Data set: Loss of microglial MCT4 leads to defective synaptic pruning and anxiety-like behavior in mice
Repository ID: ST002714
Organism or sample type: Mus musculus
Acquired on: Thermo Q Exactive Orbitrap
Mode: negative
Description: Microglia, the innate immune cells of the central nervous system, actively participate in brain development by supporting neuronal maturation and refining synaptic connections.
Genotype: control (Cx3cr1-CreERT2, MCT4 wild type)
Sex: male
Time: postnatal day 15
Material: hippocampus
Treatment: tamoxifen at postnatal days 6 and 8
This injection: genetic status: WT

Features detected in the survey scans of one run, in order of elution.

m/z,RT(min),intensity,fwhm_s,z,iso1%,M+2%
95.979,0.41,6.3e4,4,-,-,-
206.944,0.41,1.2e4,25,-,-,-
215.913,0.41,1.1e4,23,-,-,-
94.982,0.41,1.0e4,7,-,-,-
192.964,0.41,9.0e3,28,-,-,-
211.918,0.41,8.2e3,29,-,-,-
208.960,0.41,7.9e3,9,-,-,-
106.927,0.41,6.8e3,10,-,-,-
196.905,0.41,6.7e3,17,-,-,-
151.951,0.41,6.4e3,27,-,-,-
92.927,0.41,4.7e3,17,-,-,-
109.940,0.41,4.7e3,10,-,-,-
258.922,0.41,4.1e3,17,-,-,-
179.946,0.41,4.0e3,20,-,-,-
142.024,0.41,3.6e3,16,-,-,-
112.986,0.41,3.2e3,6,-,-,-
143.020,0.41,3.2e3,22,-,-,-
235.100,0.41,3.1e3,12,-,-,-
243.909,0.42,1.8e4,24,-,-,-
176.969,0.42,7.4e3,25,-,-,-
188.899,0.42,3.4e3,7,-,-,-
184.072,0.42,3.2e3,8,-,-,-
114.935,0.42,3.2e3,8,-,-,-
161.912,0.42,2.9e3,9,-,-,-
94.983,0.42,2.9e3,3,-,-,-
209.900,0.44,3.3e3,9,-,-,-
157.050,0.44,3.2e3,5,-,-,-
108.922,0.44,3.3e3,14,-,-,-
95.979,0.45,6.3e4,4,-,-,-
158.977,0.45,6.7e3,9,-,-,-
142.061,0.45,4.2e3,3,-,-,-
180.965,0.45,4.0e3,10,-,-,-
162.933,0.45,3.9e3,23,-,-,-
220.995,0.45,3.4e3,6,-,-,-
156.040,0.45,3.1e3,16,-,-,-
144.073,0.45,3.1e3,4,-,-,-
201.025,0.46,2.8e4,14,-,-,-
187.009,0.46,2.4e4,14,-,-,-
150.937,0.46,8.3e3,8,-,-,-
236.992,0.46,5.8e3,11,-,-,-
252.969,0.46,4.6e3,8,-,-,-
91.029,0.47,5.6e4,3,-,-,-
172.993,0.47,1.7e4,10,-,-,-
210.958,0.47,1.0e4,8,-,-,-
144.998,0.47,8.7e3,9,-,-,-
171.065,0.47,3.2e3,4,-,-,-
194.981,0.48,5.3e3,10,-,-,-
222.976,0.49,7.9e3,15,-,-,-
235.978,0.49,5.4e3,27,-,-,-
193.926,0.49,4.6e3,28,-,-,-
130.982,0.49,4.4e3,13,-,-,-
83.026,0.49,4.3e3,3,-,-,-
160.976,0.50,7.2e4,7,-,-,-
146.960,0.50,5.3e4,7,-,-,-
174.991,0.50,4.4e4,8,-,-,-
90.970,0.50,3.2e4,8,-,-,-
132.981,0.50,3.1e4,8,-,-,-
168.948,0.50,1.9e4,8,-,-,-
196.943,0.50,1.4e4,8,-,-,-
224.938,0.50,1.2e4,7,-,-,-
238.954,0.50,1.1e4,7,-,-,-
152.970,0.50,7.7e3,10,-,-,-
149.936,0.50,7.4e3,19,-,-,-
159.014,0.50,7.0e3,9,-,-,-
172.885,0.50,4.4e3,9,-,-,-
228.964,0.50,4.0e3,7,-,-,-
256.958,0.50,3.2e3,3,-,-,-
93.945,0.50,3.2e3,24,-,-,-
342.044,0.50,4.0e4,2,-,-,-
118.965,0.50,2.9e4,8,-,-,-
200.055,0.51,4.7e4,3,-,-,-
216.051,0.51,4.2e4,2,-,-,-
201.561,0.51,4.1e4,3,-,-,-
370.056,0.51,3.3e4,2,-,-,-
240.050,0.51,1.8e4,2,-,-,-
129.042,0.51,1.7e4,2,-,-,-
128.526,0.51,1.4e4,2,-,-,-
500.113,0.52,8.0e4,1,-,-,-
289.067,0.52,6.2e4,2,-,-,-
320.978,0.52,3.0e4,2,-,-,-
405.008,0.52,2.3e4,2,-,-,-
271.057,0.52,1.5e4,3,-,-,-
108.036,0.52,1.1e4,2,-,-,-
478.131,0.52,6.8e4,2,-,-,-
462.066,0.52,3.8e4,3,-,-,-
275.964,0.52,3.0e4,2,-,-,-
244.046,0.52,2.4e4,2,-,-,-
376.043,0.52,1.7e4,1,-,-,-
247.057,0.53,9.3e4,2,-,-,-
242.027,0.53,8.9e4,2,-,-,-
257.993,0.53,8.3e4,2,-,-,-
562.083,0.53,8.1e4,1,-,-,-
232.939,0.53,7.8e4,2,-,-,-
256.043,0.53,6.9e4,2,-,-,-
387.035,0.53,6.3e4,2,-,-,-
479.108,0.53,5.5e4,1,-,-,-
205.035,0.53,5.5e4,3,-,-,-
159.984,0.53,4.9e4,2,-,-,-
536.068,0.53,4.9e4,1,-,-,-
401.050,0.53,4.3e4,3,-,-,-
161.005,0.53,4.2e4,2,-,-,-
293.990,0.53,3.6e4,1,-,-,-
290.979,0.53,3.3e4,2,-,-,-
633.126,0.53,2.7e4,1,-,-,-
151.526,0.53,2.6e4,1,-,-,-
535.035,0.53,2.4e4,1,-,-,-
194.996,0.53,2.3e4,1,-,-,-
243.062,0.53,2.0e4,1,-,-,-
144.065,0.53,2.0e4,3,-,-,-
318.094,0.53,1.9e4,2,-,-,-
131.046,0.53,1.9e4,1,-,-,-
297.070,0.53,1.8e4,2,-,-,-
258.073,0.53,1.7e4,2,-,-,-
353.029,0.53,1.5e4,2,-,-,-
112.039,0.54,1.1e5,2,-,-,-
111.007,0.54,1.1e5,4,-,-,-
272.000,0.54,9.2e4,3,-,-,-
145.049,0.54,8.3e4,2,-,-,-
324.050,0.54,7.7e4,3,-,-,-
137.039,0.54,6.6e4,2,-,-,-
176.526,0.54,6.3e4,3,-,-,-
231.061,0.54,5.3e4,2,-,-,-
563.112,0.54,5.2e4,1,-,-,-
281.045,0.54,5.0e4,2,-,-,-
336.050,0.54,4.8e4,2,-,-,-
473.081,0.54,4.7e4,1,-,-,-
435.118,0.54,4.6e4,1,-,-,-
421.987,0.54,4.6e4,1,-,-,-
302.099,0.54,4.6e4,2,-,-,-
67.343,0.54,4.3e4,2,-,-,-
184.985,0.54,4.2e4,2,-,-,-
236.023,0.54,4.1e4,2,-,-,-
464.080,0.54,4.0e4,2,-,-,-
604.069,0.54,3.6e4,2,-,-,-
98.954,0.54,3.6e4,2,-,-,-
406.006,0.54,3.0e4,1,-,-,-
182.995,0.54,2.9e4,1,-,-,-
422.986,0.54,2.9e4,1,-,-,-
333.028,0.54,2.8e4,2,-,-,-
210.028,0.54,2.6e4,2,-,-,-
588.074,0.54,2.1e4,1,-,-,-
100.932,0.54,2.0e4,3,-,-,-
152.985,0.54,1.7e4,1,-,-,-
337.034,0.54,1.4e4,2,-,-,-
309.039,0.54,1.1e4,1,-,-,-
100.998,0.54,7.4e4,2,-,-,-
498.076,0.54,6.7e4,1,-,-,-
306.960,0.54,6.6e4,2,-,-,-
338.988,0.54,5.3e4,3,-,-,-
307.958,0.54,4.9e4,2,-,-,-
317.098,0.54,4.7e4,2,-,-,-
246.939,0.54,4.1e4,2,-,-,-
204.998,0.54,2.9e4,4,-,-,-
333.528,0.54,2.8e4,2,-,-,-
402.994,0.54,2.7e4,2,-,-,-
134.046,0.54,2.3e4,2,-,-,-
99.044,0.54,2.1e4,2,-,-,-
99.006,0.54,1.6e4,2,-,-,-
519.051,0.55,1.1e5,2,-,-,-
489.041,0.55,1.0e5,1,-,-,-
429.020,0.55,1.0e5,2,-,-,-
306.066,0.55,8.3e4,3,2,26,-
399.009,0.55,6.9e4,1,-,-,-
103.002,0.55,6.5e4,2,-,-,-
193.023,0.55,6.0e4,4,-,-,-
231.027,0.55,3.7e4,2,-,-,-
261.038,0.55,2.8e4,3,-,-,-
560.079,0.55,1.8e4,1,-,-,-
442.016,0.55,1.7e4,1,-,-,-
387.009,0.55,1.1e5,2,-,-,-
577.058,0.55,1.0e5,2,-,-,-
424.965,0.55,8.6e4,2,-,-,-
398.025,0.55,8.1e4,2,-,-,-
199.000,0.55,7.9e4,3,-,-,-
230.990,0.55,7.2e4,2,-,-,-
459.031,0.55,6.0e4,2,-,-,-
417.020,0.55,5.7e4,1,-,-,-
709.121,0.55,5.2e4,2,-,-,-
243.027,0.55,4.2e4,2,-,-,-
382.100,0.55,4.2e4,2,-,-,-
178.883,0.55,2.8e4,2,-,-,-
308.955,0.55,2.3e4,3,-,-,-
138.979,0.56,9.1e4,2,-,-,-
226.995,0.56,8.2e4,3,-,-,-
257.006,0.56,7.4e4,2,-,-,-
198.917,0.56,7.4e4,2,-,-,-
284.978,0.56,7.0e4,2,-,-,-
517.037,0.56,6.9e4,1,-,-,-
197.894,0.56,6.2e4,2,-,-,-
564.975,0.56,5.3e4,2,-,-,-
294.927,0.56,5.3e4,1,-,-,-
466.998,0.56,4.7e4,3,-,-,-
363.034,0.56,4.0e4,4,-,-,-
705.046,0.56,3.8e4,1,-,-,-
671.075,0.56,3.5e4,1,-,-,-
268.983,0.56,3.2e4,2,-,-,-
523.056,0.56,1.0e5,2,-,-,-
341.999,0.56,1.0e5,2,-,-,-
371.014,0.56,9.6e4,2,-,-,-
241.011,0.56,9.3e4,2,-,-,-
